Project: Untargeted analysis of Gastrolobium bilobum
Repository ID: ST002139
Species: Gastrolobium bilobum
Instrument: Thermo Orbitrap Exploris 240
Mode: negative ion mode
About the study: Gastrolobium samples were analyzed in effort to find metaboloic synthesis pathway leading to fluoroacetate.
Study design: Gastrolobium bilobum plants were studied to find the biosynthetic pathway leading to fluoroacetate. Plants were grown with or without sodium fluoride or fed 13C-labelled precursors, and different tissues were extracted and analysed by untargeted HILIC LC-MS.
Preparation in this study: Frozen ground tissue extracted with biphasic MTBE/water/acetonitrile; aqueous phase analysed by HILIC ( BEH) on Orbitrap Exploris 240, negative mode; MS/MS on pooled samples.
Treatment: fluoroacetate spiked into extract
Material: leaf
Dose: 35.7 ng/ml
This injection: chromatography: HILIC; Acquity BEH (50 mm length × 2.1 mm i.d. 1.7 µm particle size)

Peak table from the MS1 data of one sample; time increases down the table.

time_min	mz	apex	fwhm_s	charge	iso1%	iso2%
0.25	286.0512	8.3e4	1	-	-	-
0.25	392.2293	8.2e4	1	-	-	-
0.25	258.0959	7.8e4	1	-	-	-
0.25	381.1921	7.7e4	1	-	-	-
0.25	410.1617	7.4e4	1	-	-	-
0.25	297.9831	5.6e4	1	-	-	-
0.26	457.2055	3.2e5	1	-	-	-
0.26	273.1708	2.2e5	1	-	-	-
0.26	443.1380	1.6e5	1	-	-	-
0.26	468.0777	1.6e5	1	-	-	-
0.26	168.9635	1.5e5	1	-	-	-
0.26	240.1607	1.4e5	1	-	-	-
0.26	213.9638	1.2e5	1	-	-	-
0.26	365.1948	1.2e5	1	-	-	-
0.26	271.0010	1.2e5	1	-	-	-
0.26	272.9990	9.6e4	1	-	-	-
0.26	353.1607	7.0e4	1	-	-	-
0.26	191.0561	6.7e4	3	-	-	-
0.26	433.1086	6.4e4	1	-	-	-
0.26	252.7998	5.9e4	1	-	-	-
0.26	504.0546	5.7e4	1	-	-	-
0.26	484.1397	5.4e4	1	-	-	-
0.26	201.8021	5.1e4	1	-	-	-
0.26	179.0714	5.1e4	1	-	-	-
0.26	236.8306	4.7e4	4	-	-	-
0.26	256.1126	4.7e5	1	-	-	-
0.26	283.1105	2.8e5	1	1	15	-
0.26	196.9761	2.4e5	1	-	-	-
0.26	289.1659	8.6e4	1	-	-	-
0.26	428.1903	7.6e4	1	-	-	-
0.26	234.1096	7.2e4	1	-	-	-
0.26	352.1614	6.2e4	1	-	-	-
0.26	303.1576	5.6e4	1	-	-	-
0.26	460.1279	5.3e4	1	-	-	-
0.26	169.0506	5.2e4	2	-	-	-
0.26	214.1449	5.3e5	1	-	-	-
0.26	315.1815	3.5e5	1	-	-	-
0.26	361.2233	3.2e5	1	1	31	-
0.26	189.0769	3.1e5	1	-	-	-
0.26	177.0404	1.7e5	1	-	-	-
0.26	426.1352	1.6e5	1	-	-	-
0.26	239.1289	1.5e5	1	-	-	-
0.26	285.1344	1.1e5	1	-	-	-
0.26	143.0349	8.2e4	1	-	-	-
0.26	271.0825	7.9e4	1	-	-	-
0.26	367.1762	7.6e4	1	-	-	-
0.26	385.1868	4.9e4	2	-	-	-
0.26	209.0798	2.7e5	1	-	-	-
0.26	270.0202	2.6e5	1	-	-	-
0.26	301.1658	2.5e5	1	-	-	-
0.26	275.1501	1.8e5	1	-	-	-
0.26	323.0725	1.7e5	1	-	-	-
0.26	225.1132	1.6e5	1	-	-	-
0.26	339.1451	1.5e5	1	-	-	-
0.26	195.0663	1.5e5	1	-	-	-
0.26	357.1922	8.7e4	1	-	-	-
0.26	183.0663	7.6e4	3	-	-	-
0.26	327.1449	7.4e4	1	-	-	-
0.26	271.1552	6.9e4	1	-	-	-
0.26	299.1135	4.4e4	1	-	-	-
0.27	287.0225	5.7e5	1	1	15	-
0.27	325.1294	5.2e5	1	-	-	-
0.27	272.0753	4.1e5	1	-	-	-
0.27	245.0965	3.9e5	1	-	-	-
0.27	179.0350	2.6e5	1	-	-	-
0.27	304.0125	2.5e5	1	-	-	-
0.27	413.1583	2.5e5	1	-	-	-
0.27	276.9936	2.4e5	1	-	-	-
0.27	143.1077	2.3e5	1	-	-	-
0.27	125.0972	2.3e5	1	-	-	-
0.27	291.2000	2.1e5	1	-	-	-
0.27	257.1396	2.1e5	1	-	-	-
0.27	277.1845	2.0e5	1	-	-	-
0.27	308.0918	1.9e5	1	-	-	-
0.27	328.0258	1.9e5	1	-	-	-
0.27	371.1713	1.8e5	1	-	-	-
0.27	351.0871	1.7e5	1	-	-	-
0.27	305.2157	1.5e5	1	-	-	-
0.27	307.1586	1.5e5	0	-	-	-
0.27	241.1445	1.5e5	2	-	-	-
0.27	271.0592	1.2e5	1	-	-	-
0.27	245.0562	1.2e5	1	-	-	-
0.27	360.9829	7.4e4	1	-	-	-
0.27	259.1187	7.1e4	1	-	-	-
0.27	312.9711	6.4e4	1	-	-	-
0.27	285.1707	6.1e4	1	-	-	-
0.27	271.1187	5.7e4	1	-	-	-
0.27	229.0718	5.4e4	1	-	-	-
0.27	235.9968	5.6e5	1	-	-	-
0.27	438.1771	4.4e5	1	1	23	-
0.27	383.1697	2.3e5	0	-	-	-
0.27	213.1133	2.3e5	1	-	-	-
0.27	237.9939	2.3e5	1	-	-	-
0.27	227.1289	1.8e5	2	-	-	-
0.27	243.1237	1.7e5	1	-	-	-
0.27	117.0193	1.6e5	1	-	-	-
0.27	165.0192	1.4e5	1	-	-	-
0.27	99.0088	1.2e5	1	-	-	-
0.27	297.0980	1.1e5	1	-	-	-
0.27	213.0769	1.0e5	2	-	-	-
0.27	241.0708	9.3e4	1	-	-	-
0.27	283.1553	6.0e4	1	-	-	-
0.27	194.0461	5.8e4	1	-	-	-
0.27	363.9730	5.5e4	3	-	-	-
0.27	186.1136	5.8e5	1	1	23	-
0.27	251.9795	5.7e5	1	-	-	-
0.27	159.0663	4.4e5	1	-	-	-
0.27	429.2172	3.9e5	1	-	-	-
0.27	211.1339	3.4e5	1	-	-	-
0.27	137.0244	3.0e5	1	-	-	-
0.27	169.0143	2.8e5	1	-	-	-
0.27	199.0975	1.9e5	1	-	-	-
0.27	283.0825	1.5e5	1	-	-	-
0.27	229.1081	8.7e4	1	-	-	-
0.27	364.0100	7.0e4	1	-	-	-
0.27	101.0244	4.7e4	3	-	-	-
0.27	369.1214	4.2e5	1	-	-	-
0.27	269.1312	3.8e5	1	-	-	-
0.27	291.1053	3.3e5	1	-	-	-
0.27	338.1570	3.0e5	1	-	-	-
0.27	197.0817	1.6e5	1	-	-	-
0.27	267.0278	1.3e5	1	-	-	-
0.27	323.1155	1.1e5	1	-	-	-
0.27	199.0613	8.4e4	2	-	-	-
0.27	207.8367	5.3e4	2	-	-	-
0.28	227.0925	5.2e5	1	-	-	-
0.28	382.1291	4.1e5	1	-	-	-
0.28	345.0437	1.2e5	1	-	-	-
0.28	227.0557	1.1e5	4	-	-	-
0.28	366.8572	8.3e4	2	-	-	-
0.28	207.0511	7.4e4	1	-	-	-
0.28	241.0121	5.3e5	1	-	-	-
0.28	219.0147	3.2e5	1	-	-	-
0.28	345.9822	1.2e5	1	-	-	-
0.28	102.9488	1.1e5	4	-	-	-
0.28	145.0870	9.1e4	1	-	-	-
0.28	373.0010	7.2e4	1	-	-	-
0.28	254.0154	5.9e4	1	-	-	-
0.28	226.8013	5.1e4	2	-	-	-
0.28	212.8847	4.9e5	1	-	-	-
0.28	279.0107	4.3e5	1	-	-	-
0.28	136.8631	3.6e5	1	-	-	-
0.28	168.8871	2.6e5	1	-	-	-
0.28	239.9036	2.4e5	1	-	-	-
0.28	339.0207	2.1e5	1	-	-	-
0.28	195.9060	2.0e5	1	-	-	-
0.28	155.8741	1.9e5	1	-	-	-
0.28	277.1228	1.5e5	1	-	-	-
0.28	188.8615	1.2e5	2	-	-	-
0.28	369.0252	1.2e5	1	-	-	-
0.28	188.8947	1.1e5	1	-	-	-
0.28	313.0993	9.4e4	1	-	-	-
0.28	170.8842	9.3e4	1	-	-	-
0.28	213.9167	9.0e4	1	-	-	-
0.28	240.0362	8.4e4	1	-	-	-
0.28	159.8867	8.0e4	1	-	-	-
0.28	356.0109	7.7e4	1	-	-	-
0.28	407.0083	6.2e4	1	-	-	-
0.28	161.8846	5.8e4	1	-	-	-
0.28	138.8602	5.7e4	1	-	-	-
0.28	224.9087	3.1e5	1	-	-	-
0.28	245.8948	2.4e5	1	-	-	-
0.28	197.8898	2.4e5	2	-	-	-
0.28	143.0461	1.5e5	1	-	-	-
0.28	432.1875	1.2e5	1	-	-	-
0.28	257.0391	9.8e4	1	-	-	-
0.28	199.0070	9.7e4	1	-	-	-
0.28	157.8719	8.8e4	1	-	-	-
0.28	292.8963	7.7e4	1	-	-	-
0.28	224.8033	5.8e4	1	-	-	-
0.28	122.8945	5.2e4	1	-	-	-
0.29	185.8657	3.5e5	2	-	-	-
0.29	206.0419	2.8e5	1	-	-	-
0.29	278.0680	2.3e5	1	-	-	-
0.29	141.8681	2.2e5	2	-	-	-
0.29	240.9022	2.0e5	1	-	-	-
0.29	143.8651	1.5e5	1	-	-	-
0.29	377.0701	1.1e5	1	-	-	-
0.29	386.8412	1.0e5	2	-	-	-
0.29	265.8773	9.5e4	1	-	-	-
0.29	256.0860	8.2e4	1	-	-	-
0.29	336.8588	8.0e4	3	-	-	-
0.29	159.8786	6.1e4	2	-	-	-
0.29	144.9433	6.1e4	2	-	-	-
0.29	291.0471	5.2e4	1	-	-	-
0.29	207.0774	5.2e4	1	-	-	-
0.29	237.8864	4.7e4	1	-	-	-
0.29	305.0992	4.6e4	1	-	-	-
0.29	326.0730	4.5e5	1	1	14	-
0.29	213.8834	1.2e5	2	-	-	-
0.29	170.8709	9.7e4	3	-	-	-
0.29	145.9417	4.9e4	2	-	-	-
0.29	158.8467	4.9e4	2	-	-	-
0.29	164.8361	3.2e5	2	-	-	-
0.29	82.9541	3.0e5	1	-	-	-
0.29	261.0780	1.4e5	1	-	-	-
0.29	339.8383	1.2e5	3	-	-	-
0.29	84.9512	9.6e4	1	-	-	-
0.29	165.0226	7.5e4	4	-	-	-
0.29	435.1879	7.3e4	1	-	-	-
0.29	210.8673	7.2e4	1	-	-	-
0.29	341.8359	5.0e4	1	-	-	-
0.29	129.0193	1.3e5	1	-	-	-
0.29	216.0877	1.3e5	1	-	-	-
0.29	226.0204	9.1e4	1	-	-	-
0.29	346.1142	6.5e4	2	-	-	-
0.29	277.0516	6.4e4	1	-	-	-
0.29	194.9243	4.8e4	4	-	-	-
0.30	235.0573	8.8e4	1	-	-	-
0.30	100.9335	3.2e5	1	-	-	-
0.30	301.0904	7.9e4	1	-	-	-
0.30	349.8671	6.8e4	6	-	-	-
0.30	188.9419	6.0e4	7	-	-	-
0.30	340.8371	4.7e4	2	-	-	-
0.30	146.9386	5.3e5	2	-	-	-
0.30	180.8996	1.4e5	8	-	-	-
0.30	329.1243	6.8e4	2	-	-	-
0.30	191.9321	6.6e4	3	-	-	-
0.30	315.8334	4.8e4	3	-	-	-
0.31	197.9632	1.7e5	7	-	-	-
0.31	71.0138	1.6e5	2	-	-	-
0.31	237.0769	8.2e4	1	-	-	-
0.31	182.8967	6.0e4	3	-	-	-
0.31	98.9390	5.3e4	1	-	-	-
0.31	199.9813	1.2e5	2	-	-	-
0.31	177.9031	6.4e4	2	-	-	-
0.31	163.8974	6.9e4	2	-	-	-
0.32	116.9285	2.5e5	6	-	-	-
0.32	258.9159	1.5e5	8	-	-	-
0.32	188.1009	1.3e5	2	-	-	-
0.32	394.0562	8.8e4	1	-	-	-
0.32	99.9258	8.4e4	4	-	-	-
0.32	68.9957	8.0e4	1	-	-	-
0.32	153.8686	6.1e4	3	-	-	-
0.32	250.0933	5.9e4	1	-	-	-
0.32	335.8910	5.8e4	5	-	-	-
0.32	215.8767	5.6e4	3	-	-	-
0.32	213.8792	1.3e5	2	-	-	-
0.32	184.0615	7.6e4	4	-	-	-
0.32	326.9033	5.4e4	8	-	-	-
0.32	249.9423	5.3e4	5	-	-	-
0.32	340.1014	4.6e4	1	-	-	-
0.32	214.9289	4.6e4	2	-	-	-
0.32	272.1140	4.5e4	1	-	-	-
0.32	277.0670	4.4e4	1	-	-	-
0.32	289.1042	3.7e5	1	1	10	-
0.32	101.9338	2.0e5	3	-	-	-
0.32	145.9236	1.8e5	4	-	-	-
0.32	129.9363	1.7e5	7	-	-	-
0.32	262.0853	7.9e4	1	-	-	-
0.32	287.0226	9.4e4	2	-	-	-
0.32	343.2127	9.2e4	3	-	-	-
0.32	452.2136	5.1e4	1	-	-	-
0.32	223.9087	4.6e4	2	-	-	-
0.33	173.9262	4.0e5	9	-	-	-
0.33	236.0411	1.0e5	1	-	-	-
0.33	171.9469	9.4e4	3	-	-	-
0.33	136.8917	7.1e4	2	-	-	-
0.33	273.8913	5.2e4	4	-	-	-
0.33	219.0511	1.9e5	1	-	-	-
0.33	134.8946	1.9e5	3	-	-	-
0.33	194.9058	1.4e5	4	-	-	-
0.33	115.9207	9.8e4	3	-	-	-
0.33	142.9290	7.6e4	4	-	-	-
0.33	98.9392	7.7e4	3	-	-	-
0.33	190.8425	6.4e4	13	-	-	-
0.33	305.0491	5.0e4	2	-	-	-
0.33	174.9262	5.0e4	3	-	-	-
0.33	227.0599	4.9e4	4	-	-	-
0.33	203.9368	4.5e4	3	-	-	-
0.33	187.9418	5.2e5	8	-	-	-
0.33	233.9295	1.5e5	8	-	-	-
0.33	209.0222	6.3e4	1	-	-	-
0.33	355.1585	4.9e4	3	-	-	-
0.34	232.9313	5.4e5	8	1	19	-
0.34	157.0506	2.3e5	3	-	-	-
0.34	237.0616	9.8e4	1	-	-	-
0.34	227.0328	7.0e4	1	-	-	-
0.34	101.9414	5.8e4	4	-	-	-
0.34	229.9372	2.9e5	7	-	-	-
0.34	247.0071	2.5e5	1	-	-	-
0.34	68.9957	1.1e5	6	-	-	-
0.34	254.0517	8.2e4	1	-	-	-
0.34	170.9879	4.6e4	1	-	-	-
0.34	146.9386	4.2e5	1	-	-	-
0.34	168.9906	1.3e5	1	-	-	-
0.34	137.0357	8.6e4	3	-	-	-
0.34	293.0879	8.0e4	1	-	-	-
0.34	297.0039	7.0e4	1	-	-	-
0.34	118.9242	6.7e4	4	-	-	-
0.34	196.0099	1.4e5	2	-	-	-
0.34	299.9192	1.1e5	8	-	-	-
0.34	258.9914	7.0e4	2	-	-	-
0.34	199.9782	5.0e4	1	-	-	-
0.34	192.8406	4.6e4	3	-	-	-
0.34	257.9837	4.5e4	3	-	-	-
0.35	289.0718	2.1e5	3	1	16	12
0.35	325.1844	1.7e5	3	1	19	-
0.35	117.0557	1.0e5	1	-	-	-
0.35	339.2000	5.2e4	3	-	-	-
0.35	216.9807	4.6e4	1	-	-	-
0.35	326.1094	4.4e5	2	1	18	-
0.35	171.8315	6.8e4	5	-	-	-
0.35	228.9941	4.0e5	7	-	-	-
0.35	299.0903	1.2e5	2	-	-	-
0.35	297.1530	1.2e5	3	-	-	-
0.35	377.1067	1.0e5	1	-	-	-
0.35	335.0773	8.4e4	2	-	-	-
0.35	181.0143	5.8e4	1	-	-	-
0.35	273.0598	4.9e4	1	-	-	-
0.35	164.0353	4.5e4	1	-	-	-
0.35	309.1192	3.6e5	2	1	14	-
0.35	311.1688	2.2e5	3	1	21	-
0.35	352.0675	1.1e5	2	-	-	-
0.35	244.0440	7.5e4	2	-	-	-
0.35	273.0069	4.4e4	2	-	-	-
0.36	146.9386	4.3e5	1	-	-	-
0.36	268.0309	8.8e4	2	-	-	-
0.36	97.0659	6.2e4	1	-	-	-
0.36	241.9889	5.1e4	2	-	-	-
0.36	293.1763	4.6e4	5	-	-	-
0.36	447.0933	2.9e5	3	-	-	-
0.36	389.1242	4.5e4	1	-	-	-
0.36	287.0020	5.9e4	6	-	-	-
0.36	167.8367	1.0e5	7	-	-	-
0.36	405.1686	6.6e4	1	-	-	-
0.36	57.9757	5.1e4	7	-	-	-
0.36	241.0120	4.6e4	2	-	-	-
0.37	432.1879	2.8e5	2	1	24	-
0.37	362.0732	7.3e4	1	-	-	-
0.37	82.9719	4.7e4	5	-	-	-
0.37	455.1381	4.4e4	3	-	-	-
0.37	415.1975	2.1e5	2	1	30	-
0.37	169.8340	1.3e5	7	-	-	-
0.37	314.0129	5.3e4	4	-	-	-
0.37	510.0888	1.3e5	2	-	-	-
0.37	157.8719	5.6e4	4	-	-	-
0.38	71.0138	3.8e5	2	-	-	-
0.38	424.1359	1.1e5	2	1	25	-
0.38	439.1607	9.8e4	2	1	29	-
0.38	213.0382	6.4e4	2	-	-	-
0.38	134.8652	1.9e5	5	-	-	-
0.38	101.0608	1.5e5	2	-	-	-
0.38	502.1566	9.3e4	2	-	-	-
0.38	285.9786	4.5e4	2	-	-	-
0.38	190.8586	4.5e4	4	-	-	-
0.38	193.0353	1.1e5	2	-	-	-
0.38	244.9757	1.1e5	2	-	-	-
0.38	517.2652	6.1e4	2	-	-	-
0.38	532.1673	4.7e4	2	-	-	-
0.39	166.0509	2.2e5	5	1	13	-
0.39	421.1644	1.5e5	1	1	18	37
0.39	499.1796	1.5e5	2	1	31	-
0.39	136.8630	1.1e5	4	-	-	-
0.39	210.0255	9.4e4	3	-	-	-
0.39	469.1715	8.1e4	1	-	-	-
0.39	100.9339	5.3e5	1	-	-	-
0.39	129.9758	1.6e5	5	-	-	-
0.39	407.1840	1.5e5	2	1	27	-
0.39	230.0281	1.3e5	3	-	-	-
0.39	485.2006	1.1e5	2	1	17	-
0.39	346.0780	7.1e4	2	-	-	-
0.39	261.0228	9.1e4	2	-	-	-
0.39	531.2449	6.8e4	1	-	-	-
0.39	183.0064	5.2e4	2	-	-	-
0.39	143.8652	4.5e4	5	-	-	-
0.39	141.8681	8.7e4	4	-	-	-
0.39	79.0176	5.8e4	1	-	-	-
0.40	155.8742	8.5e4	5	-	-	-
0.40	102.9488	8.5e4	7	-	-	-
0.40	247.9600	5.0e4	2	-	-	-
0.40	199.9813	8.9e4	2	-	-	-
0.40	119.9470	5.7e4	2	-	-	-
0.40	396.1511	5.5e4	1	-	-	-
0.40	346.1143	1.3e5	2	-	-	-
0.40	182.0459	5.0e4	1	-	-	-
0.41	420.1512	4.9e5	1	1	21	-
0.41	191.8550	2.1e5	4	-	-	-
0.41	403.1611	1.6e5	1	1	34	-
0.41	247.0072	7.8e4	1	-	-	-
0.41	289.1042	5.2e4	2	-	-	-
0.41	471.1481	5.0e4	1	-	-	-
0.41	175.9812	8.0e4	8	-	-	-
0.41	363.1049	5.8e4	1	-	-	-
0.41	187.0612	5.6e4	3	-	-	-
0.41	191.9321	4.9e4	2	-	-	-
0.41	143.0350	4.7e4	1	-	-	-
0.41	363.1198	2.2e5	4	-	-	-
0.41	185.8656	1.1e5	4	-	-	-
0.41	163.0401	1.1e5	3	-	-	-
0.41	249.1530	9.3e4	1	-	-	-
0.41	124.9840	4.3e5	1	-	-	-
0.41	275.9061	8.8e4	4	-	-	-
0.41	163.9288	6.7e4	6	-	-	-
0.41	377.1816	5.7e4	2	-	-	-
0.41	488.1774	4.5e4	2	-	-	-
0.42	196.8530	1.2e5	1	-	-	-
0.42	199.8050	8.4e4	2	-	-	-
0.42	324.9613	5.3e4	1	-	-	-
0.42	227.0605	4.4e4	1	-	-	-
